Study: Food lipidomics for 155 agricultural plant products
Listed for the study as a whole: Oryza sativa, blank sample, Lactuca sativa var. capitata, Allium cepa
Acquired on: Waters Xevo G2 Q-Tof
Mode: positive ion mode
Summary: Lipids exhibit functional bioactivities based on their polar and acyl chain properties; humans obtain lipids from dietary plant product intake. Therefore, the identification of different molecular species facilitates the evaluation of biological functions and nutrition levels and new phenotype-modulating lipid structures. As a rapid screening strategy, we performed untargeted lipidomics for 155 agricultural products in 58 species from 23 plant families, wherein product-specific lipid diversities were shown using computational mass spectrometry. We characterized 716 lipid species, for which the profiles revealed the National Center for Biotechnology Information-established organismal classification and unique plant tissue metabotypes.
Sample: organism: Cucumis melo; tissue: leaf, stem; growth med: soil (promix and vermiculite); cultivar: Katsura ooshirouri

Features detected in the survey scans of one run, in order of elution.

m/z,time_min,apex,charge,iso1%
995.7719,5.71,1.2e3,1,47
704.6143,5.71,1.0e3,1,57
1003.7533,5.71,9.1e2,1,44
785.5971,5.71,4.8e2,-,-
716.5033,5.71,3.2e2,-,-
815.7433,5.73,6.4e2,-,-
555.4531,5.73,3.6e2,-,-
895.5149,5.75,7.9e2,-,-
951.7369,5.75,6.5e2,-,-
857.7467,5.75,4.8e2,-,-
917.5799,5.75,4.6e2,-,-
818.7248,5.75,3.7e2,-,-
711.6491,5.77,1.3e3,-,-
780.5484,5.77,1.1e3,1,63
1054.8059,5.77,8.2e2,-,-
142.1217,5.77,5.2e2,-,-
199.1692,5.77,4.4e2,-,-
878.7223,5.77,3.6e2,-,-
977.7468,5.79,1.2e3,-,-
575.5029,5.79,8.7e2,-,-
817.6483,5.79,7.5e2,-,-
848.5764,5.79,7.4e2,-,-
1071.7813,5.79,4.9e2,-,-
183.1423,5.79,4.4e2,-,-
712.5033,5.79,4.1e2,-,-
917.7723,5.79,4.0e2,-,-
747.6839,5.80,1.1e3,-,-
896.5450,5.80,9.7e2,-,-
829.6203,5.80,6.5e2,-,-
907.5050,5.80,5.0e2,-,-
114.0920,5.80,5.0e2,-,-
885.5415,5.80,4.4e2,-,-
800.7405,5.80,3.9e2,-,-
787.6233,5.80,3.6e2,-,-
886.5613,5.80,3.4e2,-,-
1000.7577,5.82,1.2e3,-,-
778.5347,5.82,1.2e3,1,61
848.6002,5.82,9.3e2,-,-
784.6632,5.82,7.8e2,-,-
391.2829,5.83,1.4e3,-,-
